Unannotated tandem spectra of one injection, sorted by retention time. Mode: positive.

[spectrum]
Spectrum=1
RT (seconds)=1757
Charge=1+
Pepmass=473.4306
"ProductMz","intensity %"
"209.1919","4"
"228.2796","9"
"237.2150","10"
"244.2620","10"
"315.3782","7"
"333.3000","6"
"347.3853","9"
"388.0544","4"
"389.3707","6"
"399.4692","4"
"412.6893","6"
"413.4893","6"
"417.4226","79"
"428.4718","12"
"437.4655","4"
"438.4360","7"
"440.9513","4"
"443.4145","5"
"445.5074","8"
"455.5135","100"
"456.4249","42"
"464.4741","4"

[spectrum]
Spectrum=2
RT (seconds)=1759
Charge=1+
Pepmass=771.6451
"ProductMz","intensity %"
"465.4651","28"
"599.7441","21"
"629.4742","21"
"630.8621","64"
"643.6108","19"
"657.0945","23"
"671.5988","21"
"673.7969","22"
"681.1375","18"
"689.0997","24"
"692.7445","22"
"699.5265","31"
"708.9131","19"
"711.6582","88"
"712.8712","44"
"713.7783","42"
"725.7433","27"
"726.7556","27"
"735.5676","34"
"753.6724","100"
"754.5201","86"
"756.0853","23"

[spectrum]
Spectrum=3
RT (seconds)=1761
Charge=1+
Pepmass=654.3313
"ProductMz","intensity %"
"388.4692","4"
"397.3743","5"
"519.8552","5"
"533.6526","4"
"542.6451","6"
"554.5229","4"
"573.5931","6"
"582.4692","16"
"583.1056","7"
"591.6480","9"
"594.4910","15"
"595.6699","9"
"596.7252","14"
"597.5361","7"
"598.4302","22"
"609.6119","21"
"618.6655","4"
"619.6677","5"
"635.8831","14"
"636.7731","40"
"637.5979","100"
"645.6217","10"

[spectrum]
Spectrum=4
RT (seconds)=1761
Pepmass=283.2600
"ProductMz","intensity %"
"113.1483","7"
"139.1422","13"
"143.0783","26"
"157.1606","55"
"163.2102","13"
"165.1425","17"
"177.1653","28"
"185.1994","89"
"186.0159","5"
"200.1395","8"
"213.2152","100"
"213.8218","10"
"225.2831","8"
"226.2730","11"
"241.2934","36"
"248.1643","24"
"266.1873","94"

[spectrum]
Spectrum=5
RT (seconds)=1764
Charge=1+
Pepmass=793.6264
"ProductMz","intensity %"
"455.4327","21"
"501.4100","17"
"523.4246","25"
"607.6716","16"
"608.8702","31"
"621.8018","30"
"652.5388","19"
"653.5132","15"
"673.4452","14"
"706.7839","18"
"708.5471","14"
"711.8685","22"
"718.1234","22"
"719.8840","17"
"721.3663","38"
"733.7863","34"
"735.6915","28"
"757.7313","21"
"761.8364","46"
"767.7966","18"
"775.8185","100"
"785.3969","36"

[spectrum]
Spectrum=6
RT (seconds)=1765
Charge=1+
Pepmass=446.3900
"ProductMz","intensity %"
"245.2636","10"
"307.0397","5"
"317.3840","10"
"319.3843","6"
"320.3298","19"
"334.8986","8"
"342.2443","7"
"365.3941","5"
"372.1591","5"
"373.3447","26"
"383.4334","24"
"389.3901","5"
"390.3761","14"
"400.0807","5"
"401.4504","17"
"404.3580","5"
"411.3942","10"
"418.7171","8"
"428.4751","87"
"429.4300","51"
"430.2043","100"
"431.1321","6"

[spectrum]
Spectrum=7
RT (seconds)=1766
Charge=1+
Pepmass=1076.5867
"ProductMz","intensity %"
"285.2431","5"
"325.3802","5"
"327.3286","3"
"341.3751","7"
"419.4170","3"
"475.4870","3"
"569.5388","7"
"609.5574","7"
"611.6252","3"
"625.5474","18"
"703.5186","2"
"741.6957","8"
"755.6997","7"
"759.6678","21"
"775.7017","9"
"853.7864","3"
"909.8580","23"
"947.7999","11"
"985.8823","6"
"1003.8768","10"
"1041.8319","26"
"1059.8546","100"

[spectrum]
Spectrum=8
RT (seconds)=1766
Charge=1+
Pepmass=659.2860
"ProductMz","intensity %"
"105.0699","1"
"107.0490","2"
"133.0646","7"
"134.0679","1"
"135.0803","38"
"136.0837","9"
"163.1115","1"
"173.0958","1"
"189.1271","2"
"285.1483","14"
"286.1517","9"
"341.2107","9"
"342.2140","9"
"391.1639","8"
"659.2869","100"

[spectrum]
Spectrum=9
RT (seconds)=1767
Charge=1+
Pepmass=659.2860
"ProductMz","intensity %"
"191.1125","7"
"285.2292","52"
"286.1930","20"
"341.3156","5"
"342.3840","3"
"391.2923","2"
"435.3767","2"
"436.3209","2"
"528.0922","7"
"529.3896","100"
"530.4144","72"
"585.5921","4"
"586.5798","3"
"641.6839","4"

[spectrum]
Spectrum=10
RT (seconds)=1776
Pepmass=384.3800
"ProductMz","intensity %"
"175.1318","18"
"215.2491","3"
"216.0985","3"
"255.2589","2"
"257.2845","4"
"258.3055","5"
"314.8239","4"
"323.7367","5"
"326.3612","7"
"328.3414","11"
"337.3691","28"
"340.4123","17"
"357.2867","2"
"367.4120","100"

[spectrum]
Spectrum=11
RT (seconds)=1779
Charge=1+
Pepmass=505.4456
"ProductMz","intensity %"
"281.3091","100"
"281.9658","12"
"394.4116","14"
"395.1826","2"
"487.7115","12"
"488.5336","10"

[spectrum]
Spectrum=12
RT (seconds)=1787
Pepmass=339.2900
"ProductMz","intensity %"
"109.1211","68"
"123.0925","65"
"149.1737","44"
"152.0371","22"
"199.2136","29"
"240.2964","33"
"241.2734","41"
"268.3261","45"
"277.3464","20"
"283.3021","100"
"293.3539","47"

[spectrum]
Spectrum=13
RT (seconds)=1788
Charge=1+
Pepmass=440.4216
"ProductMz","intensity %"
"213.2378","2"
"281.2895","2"
"300.3719","4"
"310.3853","4"
"321.2550","3"
"323.9999","3"
"327.2652","4"
"328.3391","3"
"338.3643","3"
"351.3388","3"
"355.2872","5"
"365.4214","5"
"370.6535","3"
"384.4059","20"
"395.4044","19"
"397.4426","3"
"408.4929","6"
"412.7166","3"
"421.6510","12"
"422.5186","100"
"423.4407","61"
"431.7080","4"

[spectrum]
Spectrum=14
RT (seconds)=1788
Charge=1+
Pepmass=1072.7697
"ProductMz","intensity %"
"99.0441","2"
"103.0389","2"
"109.1012","2"
"135.1168","3"
"199.1326","14"
"213.1482","47"
"215.1641","2"
"225.1481","14"
"309.2787","100"

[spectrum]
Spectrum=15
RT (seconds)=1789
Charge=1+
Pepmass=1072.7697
"ProductMz","intensity %"
"225.2661","3"
"243.2951","3"
"309.3422","100"
"310.2769","3"
"331.2773","2"
"335.3853","7"
"353.2980","11"
"397.3604","3"
"441.4875","5"
"483.5138","3"
"485.5612","2"
"992.0472","3"
"1008.9594","7"
"1022.3320","2"
"1023.8635","37"
"1041.1039","3"
"1054.6254","2"

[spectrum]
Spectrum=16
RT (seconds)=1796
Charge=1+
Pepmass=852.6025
"ProductMz","intensity %"
"199.2225","100"
"199.9411","12"
"459.5065","9"
"485.5690","2"
"487.5822","8"
"503.4370","5"
"531.6421","4"
"681.7089","3"
"765.7823","3"
"834.0415","2"
"835.7361","84"

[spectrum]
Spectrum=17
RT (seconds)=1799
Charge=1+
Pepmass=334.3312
"ProductMz","intensity %"
"123.1581","41"
"135.1385","23"
"165.2101","35"
"217.2639","41"
"220.2479","24"
"250.3064","100"
"271.3180","43"
"292.3016","70"
"302.3785","18"

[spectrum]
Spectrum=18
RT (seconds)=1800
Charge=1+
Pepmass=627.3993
"ProductMz","intensity %"
"199.2364","11"
"227.2435","41"
"357.3183","11"
"393.4037","13"
"465.5183","11"
"467.6804","15"
"514.5847","11"
"542.5689","11"
"546.6168","11"
"556.1840","12"
"567.6686","10"
"568.8016","15"
"569.6358","41"
"580.6111","11"
"582.7321","31"
"592.7197","12"
"604.7006","11"
"608.7692","23"
"609.6741","100"
"610.6522","49"
"611.2814","10"
"612.2119","13"

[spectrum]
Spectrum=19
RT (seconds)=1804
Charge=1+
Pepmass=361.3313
"ProductMz","intensity %"
"83.1064","2"
"85.1201","5"
"89.1094","10"
"97.1284","6"
"101.0779","17"
"103.0502","4"
"111.1095","4"
"119.0981","46"
"137.1223","100"
"263.2780","5"
"269.3227","14"
"277.3159","2"
"287.2686","19"
"305.2126","46"
"307.3232","4"
"319.3253","5"
"325.3734","12"
"343.4214","30"
"344.3607","2"

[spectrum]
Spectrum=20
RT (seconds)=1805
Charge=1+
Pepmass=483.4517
"ProductMz","intensity %"
"227.2293","15"
"255.2675","38"
"283.3073","7"
"297.1828","16"
"384.8192","5"
"389.6883","5"
"393.6523","4"
"398.4223","5"
"399.2760","7"
"409.4938","7"
"410.9071","5"
"422.3371","4"
"425.6506","25"
"427.4292","29"
"436.6853","5"
"441.6526","9"
"451.5536","22"
"464.8594","17"
"465.5651","100"
"466.5315","53"
"474.7482","5"
"477.5403","4"

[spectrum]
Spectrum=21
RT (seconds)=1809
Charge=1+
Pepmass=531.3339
"ProductMz","intensity %"
"124.1211","3"
"179.8978","4"
"261.0281","4"
"301.9108","5"
"309.1606","16"
"319.7001","4"
"401.3413","5"
"418.2911","14"
"419.1999","6"
"419.2968","4"
"441.2557","10"
"443.2294","5"
"463.3119","5"
"475.2600","100"

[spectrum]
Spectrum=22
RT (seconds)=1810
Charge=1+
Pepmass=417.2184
"ProductMz","intensity %"
"305.1783","4"
"319.1698","6"
"361.2575","100"
"362.1569","3"
"363.2624","12"
"375.3069","8"
"399.4213","5"

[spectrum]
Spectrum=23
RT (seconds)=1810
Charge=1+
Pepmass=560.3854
"ProductMz","intensity %"
"417.3431","5"
"446.8093","5"
"448.7025","4"
"461.2500","6"
"473.4196","81"
"475.7085","4"
"496.3464","7"
"497.5867","25"
"501.5148","7"
"502.5857","11"
"503.6062","6"
"515.5554","10"
"517.5717","5"
"523.5394","8"
"524.5932","10"
"525.5474","10"
"527.6201","4"
"528.6098","4"
"541.6725","28"
"542.6348","100"
"543.5510","50"
"551.6959","7"

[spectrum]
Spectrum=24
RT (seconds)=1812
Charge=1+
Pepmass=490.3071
"ProductMz","intensity %"
"369.3375","3"
"371.3950","6"
"377.4539","5"
"378.4250","7"
"393.4561","4"
"405.2204","2"
"427.3599","11"
"430.4875","5"
"431.7172","4"
"433.5065","3"
"434.3947","14"
"455.5557","7"
"471.7506","15"
"472.5002","100"
"473.4982","30"
"474.4933","2"
"481.8434","3"

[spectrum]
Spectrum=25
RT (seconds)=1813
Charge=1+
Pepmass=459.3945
"ProductMz","intensity %"
"259.2440","3"
"273.3127","4"
"291.2440","10"
"331.3308","4"
"332.3517","4"
"333.3301","17"
"337.4134","6"
"339.3871","17"
"342.7957","3"
"375.4282","7"
"385.4074","4"
"386.1954","5"
"399.4564","19"
"401.6731","7"
"403.3690","100"
"404.3526","5"
"413.4845","7"
"414.4695","9"
"424.3310","3"
"440.7489","5"
"441.5019","76"
"442.4257","52"

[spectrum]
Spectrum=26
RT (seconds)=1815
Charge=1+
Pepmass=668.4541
"ProductMz","intensity %"
"195.0719","12"
"196.2175","100"
"196.9127","4"
"610.6630","11"
"650.6100","4"
"651.6599","6"

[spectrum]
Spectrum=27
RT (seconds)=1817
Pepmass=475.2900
"ProductMz","intensity %"
"109.1005","3"
"227.1935","2"
"306.0951","7"
"307.0980","7"
"320.1102","3"
"321.1167","5"
"361.1539","7"
"362.1588","38"
"363.1616","52"
"363.2504","13"
"365.1771","4"
"417.3698","5"
"418.2216","30"
"419.2245","100"
"475.2845","9"

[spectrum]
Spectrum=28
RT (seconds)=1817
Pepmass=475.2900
"ProductMz","intensity %"
"417.3859","17"
"418.3646","100"
"419.3155","95"
"420.0231","6"
"457.5279","4"
"458.4638","12"

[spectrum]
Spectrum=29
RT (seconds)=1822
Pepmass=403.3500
"ProductMz","intensity %"
"97.1012","4"
"106.9163","4"
"167.0846","5"
"179.0573","4"
"246.8568","4"
"261.7556","5"
"326.9467","4"
"367.3246","7"
"385.3369","100"

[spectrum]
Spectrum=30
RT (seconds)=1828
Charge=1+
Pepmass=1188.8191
"ProductMz","intensity %"
"255.3004","22"
"271.2935","9"
"359.3463","18"
"381.4675","4"
"393.3901","6"
"447.5062","5"
"469.5434","7"
"487.5102","6"
"509.7037","4"
"531.4438","6"
"549.3444","4"
"557.4990","3"
"601.5514","12"
"645.6576","13"
"689.6305","4"
"707.7427","3"
"945.9723","17"
"989.9492","11"
"1083.9836","4"
"1101.8475","8"
"1146.7561","4"
"1172.1085","100"

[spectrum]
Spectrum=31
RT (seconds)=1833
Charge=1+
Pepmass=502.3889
"ProductMz","intensity %"
"181.2004","3"
"292.3289","6"
"295.3540","6"
"331.3940","18"
"391.3725","3"
"417.2945","4"
"428.6805","3"
"438.9771","4"
"442.5087","9"
"444.4061","8"
"445.4373","15"
"446.4530","21"
"456.5577","9"
"457.4738","100"
"458.3154","6"
"459.3837","7"
"465.6579","4"
"466.6972","5"
"470.2943","3"
"483.5923","21"
"484.5358","32"
"485.5168","62"

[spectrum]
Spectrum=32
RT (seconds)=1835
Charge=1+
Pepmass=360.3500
"ProductMz","intensity %"
"115.1543","100"
"127.1365","7"
"150.0259","4"
"191.2106","11"
"192.2008","6"
"263.2632","4"
"300.3584","2"
"301.2107","3"
"305.3333","23"
"307.2662","4"
"315.3422","4"
"319.3664","2"
"325.2202","3"
"343.4262","26"

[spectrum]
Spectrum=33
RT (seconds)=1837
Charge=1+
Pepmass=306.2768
"ProductMz","intensity %"
"121.1489","15"
"123.0615","6"
"128.1297","8"
"135.0916","10"
"147.1368","7"
"151.1275","7"
"166.1967","47"
"167.1554","9"
"175.1827","4"
"180.0340","12"
"190.2352","5"
"191.2192","5"
"203.2237","8"
"204.1176","8"
"217.2637","7"
"222.0415","13"
"243.2064","14"
"247.1690","22"
"261.2369","6"
"263.3045","22"
"270.1955","6"
"288.3358","100"

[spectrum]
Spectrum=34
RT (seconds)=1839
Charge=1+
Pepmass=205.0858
"ProductMz","intensity %"
"123.1125","25"
"123.9783","10"
"132.9792","17"
"147.1638","16"
"147.9435","7"
"164.1411","56"
"168.0888","8"
"187.2027","100"
"189.0399","7"

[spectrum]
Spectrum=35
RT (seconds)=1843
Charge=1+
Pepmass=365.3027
"ProductMz","intensity %"
"95.1219","2"
"109.1458","4"
"111.1127","4"
"179.1946","2"
"221.2516","2"
"229.2865","3"
"248.8481","3"
"293.3271","4"
"297.3105","100"
"298.2216","4"
"308.3533","3"
"313.3099","8"
"334.3451","2"

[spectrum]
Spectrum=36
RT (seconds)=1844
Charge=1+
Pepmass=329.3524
"ProductMz","intensity %"
"135.1249","3"
"175.1688","5"
"203.1625","5"
"217.1282","9"
"251.1407","5"
"253.1560","9"
"273.2368","30"
"274.1296","3"
"285.2760","2"
"302.1920","4"
"311.3452","100"
"312.1137","6"

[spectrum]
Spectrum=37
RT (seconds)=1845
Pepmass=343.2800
"ProductMz","intensity %"
"101.0230","57"
"106.9176","24"
"149.0584","27"
"185.9797","14"
"187.1039","12"
"202.8239","16"
"283.3180","62"
"299.3102","21"
"301.3293","33"
"325.3286","100"

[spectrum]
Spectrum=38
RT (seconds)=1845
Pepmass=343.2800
"ProductMz","intensity %"
"93.0712","8"
"101.0753","9"
"111.1240","15"
"119.0723","44"
"125.1611","9"
"155.1346","2"
"217.2399","2"
"231.2317","100"
"232.1864","5"
"243.2973","5"
"285.3428","3"
"297.3535","3"

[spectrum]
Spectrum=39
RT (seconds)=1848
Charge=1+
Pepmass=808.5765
"ProductMz","intensity %"
"199.1585","66"
"199.7670","4"
"227.2119","100"
"227.9447","3"
"459.4122","5"
"487.4338","5"
"503.4829","3"
"625.7609","3"
"749.7330","12"
"790.7716","5"
"791.7609","52"

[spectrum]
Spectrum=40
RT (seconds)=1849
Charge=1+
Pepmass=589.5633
"ProductMz","intensity %"
"306.3815","100"
"365.6670","7"
"385.4250","7"
"466.5550","8"
"495.6758","7"
"501.5932","10"
"503.6967","7"
"504.4397","7"
"505.5353","13"
"515.6879","8"
"527.5848","11"
"529.9472","22"
"531.6262","26"
"533.7120","7"
"544.7549","13"
"545.5430","8"
"553.6892","11"
"554.5328","9"
"557.7202","13"
"559.2902","12"
"571.6318","95"
"572.6521","29"

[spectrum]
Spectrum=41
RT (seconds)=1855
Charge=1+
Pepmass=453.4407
"ProductMz","intensity %"
"138.1819","2"
"191.2133","17"
"198.8606","2"
"223.1352","2"
"233.2512","21"
"234.0146","2"
"281.2411","5"
"318.3250","2"
"331.4048","3"
"337.6676","2"
"340.4005","3"
"349.3606","3"
"369.1515","6"
"411.4822","6"
"418.4568","2"
"425.7091","4"
"435.5016","100"
"436.5024","30"

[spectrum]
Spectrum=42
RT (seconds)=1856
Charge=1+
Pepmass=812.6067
"ProductMz","intensity %"
"199.1895","65"
"199.8596","7"
"208.0174","8"
"227.2185","100"
"227.8302","8"
"243.2480","3"
"271.2937","3"
"331.2570","5"
"359.3630","6"
"605.7693","12"
"627.7158","8"
"714.8696","6"
"725.8151","10"
"727.5668","3"
"753.8121","2"
"754.7753","3"
"794.8053","5"
"795.7345","15"

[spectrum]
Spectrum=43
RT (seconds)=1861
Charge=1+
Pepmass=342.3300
"ProductMz","intensity %"
"97.1015","4"
"182.1901","6"
"256.2999","2"
"282.2814","2"
"282.3152","37"
"296.3280","2"
"298.3112","4"
"300.3256","100"
"324.3258","39"

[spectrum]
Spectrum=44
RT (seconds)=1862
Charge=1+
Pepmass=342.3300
"ProductMz","intensity %"
"132.1743","37"
"158.1198","23"
"175.1344","13"
"182.1950","58"
"195.1572","58"
"207.2566","14"
"215.2267","41"
"283.3122","59"
"284.7151","59"
"287.3592","70"
"297.3469","32"
"301.3763","79"
"306.2595","100"
"310.2678","67"
"312.8562","25"

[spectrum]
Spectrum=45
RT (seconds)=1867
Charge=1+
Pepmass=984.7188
"ProductMz","intensity %"
"103.0389","2"
"135.1167","2"
"181.1222","2"
"199.1326","14"
"213.1482","52"
"215.1640","2"
"225.1480","10"
"309.2786","100"
"353.3048","2"

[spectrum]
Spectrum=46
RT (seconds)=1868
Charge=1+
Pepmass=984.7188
"ProductMz","intensity %"
"199.1604","2"
"213.1796","11"
"225.1567","9"
"309.3669","100"
"310.3625","4"
"331.3328","3"
"375.3787","4"
"397.4332","2"
"485.4651","3"
"711.6681","2"
"801.8114","2"
"833.7947","3"
"899.8350","3"
"903.9542","2"
"921.0518","7"
"921.7780","2"
"935.3077","6"
"935.9677","26"
"953.0181","3"
"967.0382","12"

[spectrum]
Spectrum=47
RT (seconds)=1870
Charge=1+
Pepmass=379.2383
"ProductMz","intensity %"
"308.2549","100"
"309.2614","16"

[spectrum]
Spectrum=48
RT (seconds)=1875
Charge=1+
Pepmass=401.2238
"ProductMz","intensity %"
"235.2942","3"
"271.3417","2"
"275.2567","4"
"289.3033","3"
"345.2924","100"
"346.2388","3"
"383.4500","57"

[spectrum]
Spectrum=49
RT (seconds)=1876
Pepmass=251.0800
"ProductMz","intensity %"
"117.1129","7"
"154.1616","100"
"155.1727","5"
"164.1028","3"
"169.2132","2"
"177.2150","5"
"179.2056","23"
"180.1802","4"
"181.2326","3"
"189.2366","3"
"191.2065","17"
"192.2177","7"
"194.2311","27"
"195.1904","7"
"215.2426","6"
"233.2892","93"
"234.1833","21"
"235.0089","2"

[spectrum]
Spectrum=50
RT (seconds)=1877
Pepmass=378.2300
"ProductMz","intensity %"
"295.3257","4"
"308.2307","100"
"309.2442","21"
"321.3261","45"
"322.2844","3"
"361.3540","18"
"362.4336","3"

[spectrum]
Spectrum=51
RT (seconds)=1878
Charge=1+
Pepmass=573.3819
"ProductMz","intensity %"
"202.1919","32"
"203.2166","18"
"220.0851","12"
"457.5231","8"
"474.5290","8"
"489.5821","10"
"499.4440","9"
"510.6180","15"
"512.8520","8"
"513.7544","17"
"515.6060","24"
"516.5615","15"
"517.5770","15"
"527.6837","14"
"528.6015","13"
"529.7029","9"
"541.3646","11"
"554.7382","21"
"555.6007","100"
"556.6799","32"
"558.7100","11"
"564.1111","14"

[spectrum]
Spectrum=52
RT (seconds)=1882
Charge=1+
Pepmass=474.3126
"ProductMz","intensity %"
"326.2739","2"
"331.4019","3"
"362.3613","7"
"418.4423","100"
"455.4021","2"
"456.6778","9"
"457.5141","86"

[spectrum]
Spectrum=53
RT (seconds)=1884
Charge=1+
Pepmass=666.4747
"ProductMz","intensity %"
"138.1275","13"
"210.2577","100"
"542.6971","3"
"551.7216","2"
"581.6531","2"
"603.6489","3"
"606.6827","2"
"608.7278","2"
"609.4720","3"
"610.5956","3"
"648.4485","9"
"649.6390","6"

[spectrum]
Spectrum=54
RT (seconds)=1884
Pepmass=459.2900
"ProductMz","intensity %"
"149.0593","2"
"291.0775","5"
"346.1654","8"
"347.1411","23"
"385.1922","5"
"402.2271","32"
"403.2327","100"
"440.3533","4"
"441.2552","16"

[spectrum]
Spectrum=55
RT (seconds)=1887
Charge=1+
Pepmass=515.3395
"ProductMz","intensity %"
"347.1410","5"
"385.1914","3"
"403.2030","21"
"441.2550","33"
"459.2652","100"
"497.3167","3"

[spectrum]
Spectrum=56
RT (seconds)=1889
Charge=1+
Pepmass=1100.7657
"ProductMz","intensity %"
"227.2691","100"
"227.9555","12"
"359.3791","10"
"487.5934","4"
"513.5784","2"
"531.6038","4"
"575.7279","3"
"601.6375","2"
"619.6725","3"
"857.8582","9"
"1083.3877","12"
"1084.0532","33"

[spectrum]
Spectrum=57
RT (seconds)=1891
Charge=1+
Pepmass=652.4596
"ProductMz","intensity %"
"195.1965","16"
"196.2473","100"
"197.0307","7"
"547.5790","11"
"565.5859","9"
"571.8356","2"
"589.7442","4"
"594.6011","3"
"596.5811","3"
"607.6600","2"
"608.4890","2"
"634.8407","4"
"635.6293","10"

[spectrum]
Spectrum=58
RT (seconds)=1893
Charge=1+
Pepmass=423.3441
"ProductMz","intensity %"
"127.1679","25"
"139.0630","17"
"149.1927","20"
"179.2142","17"
"237.2652","27"
"283.3092","19"
"339.3776","26"
"351.6628","25"
"364.6869","18"
"367.4031","100"
"379.4116","21"
"392.4069","21"
"406.4981","63"
"415.0238","16"

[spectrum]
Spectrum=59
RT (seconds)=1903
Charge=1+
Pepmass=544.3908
"ProductMz","intensity %"
"227.2859","11"
"258.3056","10"
"301.1590","9"
"415.3397","17"
"428.3419","11"
"442.3675","9"
"457.5250","39"
"459.3329","21"
"463.6862","13"
"481.4789","24"
"484.4542","12"
"485.4536","11"
"486.4974","19"
"487.4800","18"
"488.3871","74"
"499.4785","23"
"508.5305","11"
"509.5337","27"
"512.7054","16"
"525.6882","48"
"526.5569","100"
"527.4925","55"

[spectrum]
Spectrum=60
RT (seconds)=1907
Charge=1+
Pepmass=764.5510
"ProductMz","intensity %"
"199.2026","83"
"199.9395","3"
"227.2490","100"
"227.9338","10"
"459.5151","5"
"487.5165","6"
"579.6773","5"
"679.4686","2"
"746.1608","4"
"747.6512","97"

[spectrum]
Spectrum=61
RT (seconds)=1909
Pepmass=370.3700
"ProductMz","intensity %"
"98.0964","4"
"100.0756","3"
"102.0910","3"
"112.1121","3"
"128.0705","2"
"195.0362","2"
"280.2995","7"
"294.3146","5"
"295.3232","2"
"310.3460","4"
"311.2956","3"
"312.3258","51"
"324.3249","5"
"340.3577","3"
"342.3640","7"
"352.3573","100"

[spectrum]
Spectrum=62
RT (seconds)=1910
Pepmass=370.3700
"ProductMz","intensity %"
"128.1521","5"
"142.1146","4"
"184.0913","2"
"195.1502","8"
"244.2842","3"
"253.1339","3"
"269.1181","7"
"273.3303","3"
"294.6871","18"
"311.3515","25"
"314.3019","10"
"325.6961","6"
"329.1521","30"
"335.6718","5"
"343.2975","4"
"353.3571","100"
"361.3660","3"

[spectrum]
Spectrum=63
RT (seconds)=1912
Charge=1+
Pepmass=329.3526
"ProductMz","intensity %"
"99.0843","8"
"171.1170","29"
"175.1404","31"
"203.1323","83"
"209.2443","9"
"213.1760","19"
"217.2210","33"
"231.2405","23"
"231.9447","11"
"245.2729","36"
"251.2348","77"
"252.2148","10"
"253.0412","100"
"254.2945","10"
"270.2426","11"
"271.8201","38"
"273.2890","57"
"287.3556","22"
"313.3461","39"

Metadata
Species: Homo sapiens
Mass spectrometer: LTQ Orbitrap Velos
Study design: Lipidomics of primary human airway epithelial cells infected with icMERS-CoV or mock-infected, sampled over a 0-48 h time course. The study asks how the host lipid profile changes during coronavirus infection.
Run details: method: lipidomics LC-MS/MS positive mode, HSS T3 column, LTQ Orbitrap Velos; time: 48 h; treatment: mock infection; material: primary human airway epithelial cells
Data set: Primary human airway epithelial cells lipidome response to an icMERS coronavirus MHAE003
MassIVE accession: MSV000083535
